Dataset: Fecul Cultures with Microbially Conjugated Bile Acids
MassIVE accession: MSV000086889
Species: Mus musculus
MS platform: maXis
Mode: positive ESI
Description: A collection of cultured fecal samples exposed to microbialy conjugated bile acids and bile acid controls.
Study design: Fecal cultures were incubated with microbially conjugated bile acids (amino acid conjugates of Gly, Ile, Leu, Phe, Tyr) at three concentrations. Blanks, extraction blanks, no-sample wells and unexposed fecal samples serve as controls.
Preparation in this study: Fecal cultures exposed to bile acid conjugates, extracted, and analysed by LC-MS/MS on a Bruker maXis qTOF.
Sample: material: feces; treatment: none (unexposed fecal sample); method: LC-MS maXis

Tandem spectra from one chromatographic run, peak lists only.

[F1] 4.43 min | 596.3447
over 60%: m/z 344.171
25 to 60%: m/z 343.165, 345.174
5 to 25%: m/z 346.176, 468.249, 469.256, 470.258, 593.331, 594.336
up to 5%: m/z 285.156, 471.261

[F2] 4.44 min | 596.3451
over 60%: m/z 344.169
25 to 60%: m/z 343.163, 345.174
5 to 25%: m/z 346.177, 468.245, 469.256, 470.260, 593.330, 594.335
up to 5%: m/z 285.160, 471.261, 596.353

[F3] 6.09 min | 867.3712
over 60%: m/z 453.168
5 to 25%: m/z 119.084, 120.081, 186.050, 249.133, 281.138, 298.190, 336.949, 363.225, 415.207, 432.196, 437.188, 438.198, 441.243, 454.167, 454.265, 455.173, 457.226
up to 5%: m/z 280.035, 325.153

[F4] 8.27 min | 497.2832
over 60%: m/z 497.282
5 to 25%: m/z 123.044, 183.062, 184.075, 207.095, 209.058, 267.130, 279.191, 309.133, 322.354
up to 5%: m/z 97.064, 104.107, 108.080, 113.063, 119.085, 156.075, 163.073, 180.079, 181.053, 189.013, 211.134, 239.089, 251.118, 311.136, 315.193, 340.342, 494.566

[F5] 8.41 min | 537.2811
over 60%: m/z 537.282
25 to 60%: m/z 509.290
5 to 25%: m/z 193.085, 221.113, 435.241, 437.262, 438.273, 510.294, 522.268
up to 5%: m/z 146.971, 170.156, 179.067, 207.129, 219.101, 223.098, 237.111, 250.116, 267.125, 277.107, 295.146, 421.230, 422.250, 449.239, 463.222, 494.259, 508.246, 511.289, 535.333

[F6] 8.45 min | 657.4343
over 60%: m/z 267.121, 323.183
5 to 25%: m/z 121.056, 123.085, 162.080, 177.092, 181.087, 191.106, 209.077, 225.119, 235.131, 237.090, 249.116, 253.101, 255.121, 259.169, 268.122, 311.142, 313.069, 323.136, 324.183, 365.211, 379.239, 415.171, 416.177, 433.189, 471.233, 527.300

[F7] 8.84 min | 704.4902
over 60%: m/z 184.072
25 to 60%: m/z 255.125, 563.507
5 to 25%: m/z 98.981, 137.060, 166.087, 169.083, 177.014, 181.081, 205.160, 229.101, 237.111, 254.104, 267.114, 269.141, 307.152, 311.145, 313.157, 325.159, 335.221, 393.270, 402.211, 411.165, 461.366, 561.202, 564.512, 701.350, 701.463

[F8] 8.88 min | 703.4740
over 60%: m/z 703.477
25 to 60%: m/z 184.072
5 to 25%: m/z 123.040, 125.000, 137.055, 165.116, 179.096, 181.087, 185.073, 191.096, 197.077, 207.099, 209.084, 235.133, 237.109, 267.112, 269.139, 280.264, 293.130, 309.164, 311.146, 329.155, 335.221, 341.157, 403.183, 411.194, 428.314, 563.498

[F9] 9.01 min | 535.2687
over 60%: m/z 535.268
5 to 25%: m/z 181.086, 197.076, 435.247, 447.215, 507.268, 508.281
up to 5%: m/z 104.055, 123.043, 137.059, 193.085, 211.096, 221.114, 237.146, 251.122, 255.118, 265.136, 267.114, 279.116, 407.171, 420.216, 433.198, 434.235, 436.247, 460.222, 461.223, 497.279, 533.250

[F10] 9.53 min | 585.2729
over 60%: m/z 299.137
5 to 25%: m/z 91.042, 109.099, 121.061, 139.108, 143.093, 157.105, 159.115, 161.135, 165.054, 179.106, 181.084, 181.124, 185.130, 193.078, 193.122, 197.077, 199.149, 205.086, 207.102, 209.079, 213.150, 223.088, 237.110, 255.114, 271.144, 301.151, 383.157

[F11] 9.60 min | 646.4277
over 60%: m/z 646.428
25 to 60%: m/z 586.407
5 to 25%: m/z 111.045, 123.041, 125.021, 149.131, 150.126, 197.079, 209.078, 234.150, 235.136, 237.143, 244.134, 251.125, 255.126, 263.150, 280.155, 305.175, 325.159, 329.162, 337.166, 341.159, 385.178, 414.260, 474.282, 526.383, 534.293, 621.450

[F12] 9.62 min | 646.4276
over 60%: m/z 646.419
25 to 60%: m/z 280.152, 534.304
5 to 25%: m/z 138.066, 183.105, 193.087, 197.077, 209.076, 216.137, 219.127, 234.151, 239.111, 244.112, 244.137, 253.144, 255.119, 262.137, 271.113, 277.138, 303.125, 329.159, 339.164, 414.260, 474.279, 526.366, 586.401, 587.411, 644.418

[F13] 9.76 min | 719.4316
over 60%: m/z 329.155
5 to 25%: m/z 111.113, 115.076, 123.039, 164.081, 181.080, 184.111, 197.076, 205.049, 223.092, 236.057, 242.067, 255.115, 272.222, 295.115, 325.126, 325.158, 327.142, 327.177, 327.254, 330.152, 365.195, 385.154, 421.236, 443.233, 445.334, 717.377, 717.523

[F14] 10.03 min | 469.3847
over 60%: m/z 469.385
5 to 25%: m/z 109.088, 111.083, 112.086, 121.063, 123.042, 164.084, 181.091, 190.059, 193.089, 194.081, 205.119, 209.082, 223.096, 235.134, 237.115, 251.123, 279.153, 281.130, 379.184
up to 5%: m/z 121.101, 128.062, 197.071, 217.118, 227.178, 265.102, 265.139, 277.135

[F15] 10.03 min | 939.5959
over 60%: m/z 939.588
5 to 25%: m/z 211.136, 471.234, 528.320, 676.338, 693.367
up to 5%: m/z 193.077, 204.119, 221.103, 241.091, 367.127, 385.169, 416.170, 425.190, 443.396, 446.240, 448.374, 499.257, 527.207, 543.238, 555.298, 561.236, 641.269, 679.359, 732.407, 750.437

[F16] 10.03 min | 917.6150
over 60%: m/z 415.170, 471.234, 527.294, 637.294
25 to 60%: m/z 528.294, 581.238, 582.241, 619.291, 731.413
5 to 25%: m/z 220.178, 259.163, 260.175, 416.174, 472.239, 529.293, 563.234, 583.359, 620.301, 638.301, 639.307, 675.351, 676.356, 677.358, 693.356, 694.368, 732.427, 749.434, 787.465

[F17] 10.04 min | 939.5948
over 60%: m/z 939.591
5 to 25%: m/z 215.145, 416.318, 472.234, 527.299, 528.311, 638.316, 694.362, 750.428
up to 5%: m/z 137.058, 193.116, 219.178, 265.186, 282.101, 318.239, 325.166, 329.152, 438.226, 622.401, 678.147, 844.536, 935.508

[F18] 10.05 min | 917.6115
over 60%: m/z 415.172, 471.235, 527.296
25 to 60%: m/z 472.237, 528.295, 581.237, 637.300, 693.365
5 to 25%: m/z 165.053, 181.083, 259.163, 335.149, 416.175, 455.228, 563.235, 582.237, 583.238, 583.352, 619.285, 620.293, 621.306, 638.303, 675.346, 676.351, 676.393, 731.412, 749.435, 844.534

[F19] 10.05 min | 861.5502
over 60%: m/z 415.175, 471.234, 527.293
25 to 60%: m/z 472.235, 563.222, 581.233
5 to 25%: m/z 124.037, 125.020, 129.093, 149.060, 219.170, 269.126, 293.168, 416.169, 417.179, 431.180, 473.238, 528.295, 565.245, 582.238, 584.359, 619.280, 621.310, 637.291, 675.347, 676.337, 731.437, 732.403

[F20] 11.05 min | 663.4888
over 60%: m/z 663.487
5 to 25%: m/z 99.044, 122.072, 123.040, 137.059, 181.086, 195.096, 197.077, 251.130, 255.119, 421.268, 495.272, 576.459, 577.472
up to 5%: m/z 125.023, 138.066, 219.095, 223.097, 293.136, 307.145, 319.121, 349.195, 357.148, 363.140, 409.210, 409.248, 422.260, 645.496

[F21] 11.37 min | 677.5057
over 60%: m/z 677.507
5 to 25%: m/z 180.067, 197.084, 209.074, 223.096, 235.127, 249.110, 253.097, 255.112, 267.121, 293.132, 309.130, 313.108, 313.155, 321.134, 329.158, 337.160, 379.132, 389.160, 405.212, 417.260, 433.185, 433.260, 435.282, 439.229, 457.240, 531.346, 675.484

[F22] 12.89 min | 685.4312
over 60%: m/z 685.432
up to 5%: m/z 123.042, 179.102, 181.081, 193.087, 194.090, 195.100, 205.044, 221.116, 223.091, 233.111, 235.129, 237.111, 255.113, 267.119, 293.163, 313.158, 321.161, 325.157, 327.138, 329.155, 341.153, 367.174, 369.181, 371.206, 381.144, 383.240, 395.187

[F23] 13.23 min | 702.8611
over 60%: m/z 226.948
5 to 25%: m/z 158.965, 227.962, 294.934, 362.923
up to 5%: m/z 90.977, 142.938, 165.047, 184.073, 195.094, 240.958, 357.904, 363.905, 364.940, 420.868, 430.907, 563.493

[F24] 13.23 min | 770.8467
over 60%: m/z 226.949
25 to 60%: m/z 430.909
5 to 25%: m/z 90.979, 135.002, 145.023, 158.963, 165.081, 210.083, 227.954, 239.065, 294.938, 352.890, 362.928, 363.932, 379.902, 461.195, 498.896, 702.499, 702.859

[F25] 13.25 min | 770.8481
over 60%: m/z 226.948
25 to 60%: m/z 362.927
5 to 25%: m/z 150.981, 264.263, 294.940, 343.079, 359.146, 359.850, 378.253, 430.914, 465.239
